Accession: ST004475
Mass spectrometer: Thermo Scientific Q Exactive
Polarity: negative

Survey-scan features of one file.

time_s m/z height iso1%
355 190.015 8.9e4 -
356 604.014 3.2e5 -
356 198.975 2.2e5 -
356 444.985 1.9e5 -
356 727.520 3.0e5 -
356 768.521 2.7e5 -
356 197.043 1.3e5 -
357 528.066 3.4e5 -
357 891.526 2.8e5 -
357 658.000 2.3e5 -
357 904.008 2.2e5 -
357 635.014 1.8e5 -
357 701.022 1.4e5 -
357 141.285 1.1e5 -
358 591.025 2.6e5 -
358 140.749 1.6e5 -
358 563.012 8.0e4 -
358 113.993 7.9e4 -
358 774.075 6.3e4 -
358 463.012 2.8e5 -
358 141.124 2.8e5 -
358 140.985 1.9e5 -
358 610.069 1.8e5 -
358 780.001 1.6e5 -
358 97.027 5.1e4 -
359 428.022 2.3e5 -
359 141.048 1.7e5 -
359 810.023 1.6e5 -
359 698.499 1.2e5 -
359 140.010 1.2e5 -
359 306.198 7.8e4 -
359 529.037 6.8e4 -
360 140.993 3.6e5 -
360 822.005 1.8e5 -
360 180.957 1.5e5 -
360 615.995 2.8e5 -
360 553.011 2.5e5 -
360 510.025 1.8e5 -
360 862.003 1.8e5 -
360 447.035 1.7e5 -
360 141.053 1.4e5 -
360 780.502 1.4e5 -
360 851.026 1.2e5 -
360 551.443 5.4e4 -
361 140.857 2.5e5 -
361 533.992 1.9e5 -
361 222.982 6.3e4 -
361 986.010 5.4e4 -
362 73.029 2.2e5 -
362 616.497 1.0e5 -
362 932.526 9.9e4 -
362 141.286 8.3e4 -
362 471.008 4.3e4 -
363 381.009 3.2e5 -
363 417.322 2.7e5 -
363 130.060 1.9e5 -
363 627.018 8.9e4 -
363 238.994 2.3e5 -
363 365.032 2.3e5 -
363 142.996 1.7e5 -
363 137.991 1.4e5 -
363 273.053 1.3e5 -
363 122.022 1.1e5 -
363 668.977 1.1e5 -
363 199.009 1.1e5 -
363 791.980 1.0e5 -
363 914.985 9.8e4 -
363 352.213 9.4e4 -
363 926.965 9.2e4 -
363 461.276 8.8e4 -
364 141.966 3.2e5 -
364 245.043 2.7e5 -
364 386.785 2.6e5 -
364 140.987 1.1e5 -
364 141.058 1.1e5 -
364 113.993 7.7e4 -
364 529.037 4.0e4 -
364 696.989 3.7e4 -
364 891.524 3.5e4 -
365 283.029 3.4e5 -
365 390.001 3.4e5 -
365 459.327 2.6e5 -
365 130.061 2.5e5 -
365 328.984 2.4e5 -
365 533.992 1.2e5 -
365 97.066 1.0e5 -
365 171.027 9.7e4 -
365 477.270 9.3e4 -
365 709.978 8.9e4 -
365 832.982 8.8e4 -
365 692.072 4.1e4 -
365 241.108 1.0e5 -
365 627.975 9.0e4 -
365 680.957 6.8e4 -
366 251.071 1.8e5 -
366 128.045 8.1e4 -
366 373.187 6.6e4 -
366 282.975 6.1e4 -
367 238.031 1.6e5 -
367 484.040 1.3e5 -
367 197.049 9.2e4 -
367 648.045 8.3e4 -
367 151.061 7.8e4 -
367 762.960 6.6e4 -
367 475.254 3.2e4 -
367 284.030 3.1e4 -
367 103.957 2.5e5 -
367 320.034 2.5e5 -
367 142.075 2.4e5 -
367 472.003 1.4e5 -
367 95.050 8.9e4 -
367 382.012 6.1e4 -
367 447.066 5.9e4 -
367 493.265 5.8e4 -
368 116.072 2.9e5 -
368 307.998 2.5e5 -
368 402.037 2.0e5 -
368 363.203 1.8e5 -
368 141.000 1.7e5 -
368 120.017 1.4e5 -
368 437.239 1.2e5 -
368 390.294 1.2e5 -
368 566.043 9.9e4 -
368 377.218 6.5e4 -
368 137.028 5.8e4 -
368 140.980 4.6e4 -
368 113.061 2.9e5 -
368 265.075 2.6e5 -
368 94.981 2.5e5 -
368 379.197 1.8e5 13
368 375.202 1.4e5 -
368 333.155 1.3e5 -
368 361.187 1.1e5 -
368 321.155 1.1e5 -
368 519.347 9.8e4 -
368 180.038 8.5e4 -
368 275.150 8.3e4 -
368 321.192 8.3e4 -
368 346.260 8.1e4 -
368 431.228 6.9e4 -
368 195.103 6.7e4 -
368 285.026 6.2e4 -
368 337.187 6.1e4 -
368 435.223 5.9e4 -
368 533.296 5.5e4 -
368 182.955 5.4e4 -
368 194.988 5.3e4 -
368 217.108 5.1e4 -
368 401.218 3.9e4 -
369 225.994 3.0e5 -
369 419.229 1.1e5 -
369 317.160 1.1e5 -
369 163.024 1.0e5 -
369 246.042 1.0e5 -
369 137.061 8.5e4 -
369 433.244 8.3e4 -
369 111.045 8.1e4 -
369 299.150 7.6e4 -
369 352.213 7.5e4 -
369 405.213 7.3e4 -
369 116.044 7.2e4 -
369 97.029 7.0e4 -
369 403.234 6.3e4 -
369 463.255 6.2e4 -
369 335.089 5.3e4 -
369 395.192 4.9e4 -
369 421.208 4.8e4 -
369 153.092 4.8e4 -
369 319.140 4.0e4 -
369 155.071 3.2e5 12
369 99.045 1.7e5 -
369 97.066 1.6e5 -
369 305.160 1.3e5 -
369 325.184 1.2e5 -
369 168.066 1.1e5 -
369 391.197 1.0e5 -
369 297.153 9.6e4 -
369 259.091 8.3e4 -
369 347.171 7.7e4 -
369 460.330 7.3e4 -
369 335.171 7.3e4 -
369 165.028 6.9e4 -
369 277.129 6.8e4 -
369 309.068 6.7e4 -
369 239.060 6.6e4 -
369 319.176 6.6e4 -
369 158.909 6.5e4 -
369 301.166 6.0e4 -
369 345.192 5.6e4 -
369 389.218 5.5e4 -
369 511.276 5.4e4 -
369 357.192 5.4e4 -
369 535.312 5.1e4 -
369 435.259 4.8e4 -
369 235.973 4.7e4 -
369 289.129 4.6e4 -
369 449.239 4.6e4 -
369 211.059 4.5e4 -
369 167.071 4.4e4 -
369 451.255 4.2e4 -
